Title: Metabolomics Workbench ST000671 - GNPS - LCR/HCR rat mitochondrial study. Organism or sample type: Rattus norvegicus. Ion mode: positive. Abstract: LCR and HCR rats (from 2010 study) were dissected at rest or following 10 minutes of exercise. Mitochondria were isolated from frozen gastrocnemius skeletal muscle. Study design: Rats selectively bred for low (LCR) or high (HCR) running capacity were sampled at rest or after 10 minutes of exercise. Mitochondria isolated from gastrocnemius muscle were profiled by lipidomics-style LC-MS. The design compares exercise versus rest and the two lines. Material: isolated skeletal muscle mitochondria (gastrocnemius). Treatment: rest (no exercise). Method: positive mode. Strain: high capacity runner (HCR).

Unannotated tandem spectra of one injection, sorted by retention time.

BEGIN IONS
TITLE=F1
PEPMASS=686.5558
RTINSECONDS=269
89.0614 1
121.0665 1
133.0819 1
133.0924 1
147.0796 1
163.1119 1
165.0917 1
177.1122 2
321.2408 1
359.2040 2
403.2097 1
403.2328 5
431.4082 6
505.3765 2
515.3558 13
515.3935 2
529.3726 3
557.3808 1
557.4026 8
626.3253 2
628.3085 2
645.2898 5
669.5283 17
686.5511 100
END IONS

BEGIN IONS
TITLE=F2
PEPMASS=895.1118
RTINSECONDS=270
219.1312 4
277.2181 4
433.2791 2
892.2281 10
895.1100 100
END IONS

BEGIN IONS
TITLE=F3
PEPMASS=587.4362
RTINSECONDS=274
57.0723 3
87.0431 4
133.0803 7
185.0903 2
514.3411 6
578.9192 25
587.4307 100
END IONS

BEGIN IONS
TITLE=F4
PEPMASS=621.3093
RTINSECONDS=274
159.0796 1
215.1429 2
223.0511 6
241.0609 1
241.1920 1
243.1742 1
271.2043 4
279.1132 5
297.1235 1
321.0313 1
335.1765 6
397.0570 2
433.1504 3
453.1211 11
509.1822 33
565.2451 21
621.3071 100
END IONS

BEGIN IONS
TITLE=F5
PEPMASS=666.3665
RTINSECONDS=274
165.0949 3
271.2050 2
377.0804 2
509.1842 12
565.2313 2
565.2510 2
621.3082 71
666.3670 100
END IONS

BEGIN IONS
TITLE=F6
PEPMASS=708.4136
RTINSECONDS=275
88.0763 1
88.1135 23
277.2146 1
621.3054 2
691.4599 3
708.4103 100
END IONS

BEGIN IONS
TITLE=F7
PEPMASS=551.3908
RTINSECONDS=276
57.0713 1
121.0651 9
209.1213 7
551.3958 100
END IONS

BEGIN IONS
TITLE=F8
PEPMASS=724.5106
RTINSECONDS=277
60.0816 4
100.1126 4
102.1286 80
103.0871 3
103.1317 20
104.0761 2
621.2942 2
622.2938 2
623.3099 28
625.3995 5
683.2486 11
724.5190 100
END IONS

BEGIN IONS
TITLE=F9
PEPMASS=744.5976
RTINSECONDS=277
87.0478 1
89.0649 1
122.0821 1
123.0563 5
133.0878 1
133.0926 1
177.1054 1
184.0701 3
193.1224 1
209.1127 1
277.2169 3
447.2594 5
559.3823 8
615.4198 1
615.4340 2
615.4490 7
615.4775 1
621.3101 2
622.2994 8
622.3270 3
643.2762 5
643.3007 3
671.5250 1
727.5657 13
744.5919 100
END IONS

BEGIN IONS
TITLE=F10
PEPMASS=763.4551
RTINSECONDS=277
143.1218 7
143.1536 100
177.1120 3
233.1852 2
616.1755 5
622.4797 12
703.2913 14
703.3273 6
763.4462 15
END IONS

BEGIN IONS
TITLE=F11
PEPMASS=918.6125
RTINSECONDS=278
133.0871 4
277.2155 3
621.3013 2
860.4922 1
918.6045 100
END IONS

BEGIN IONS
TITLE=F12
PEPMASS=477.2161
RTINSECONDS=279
147.1174 5
159.0829 4
213.1643 3
215.1428 10
223.0488 18
241.0620 5
243.1754 7
271.1999 9
271.2141 3
279.1144 26
305.0302 11
335.1775 55
361.0993 23
417.1588 100
END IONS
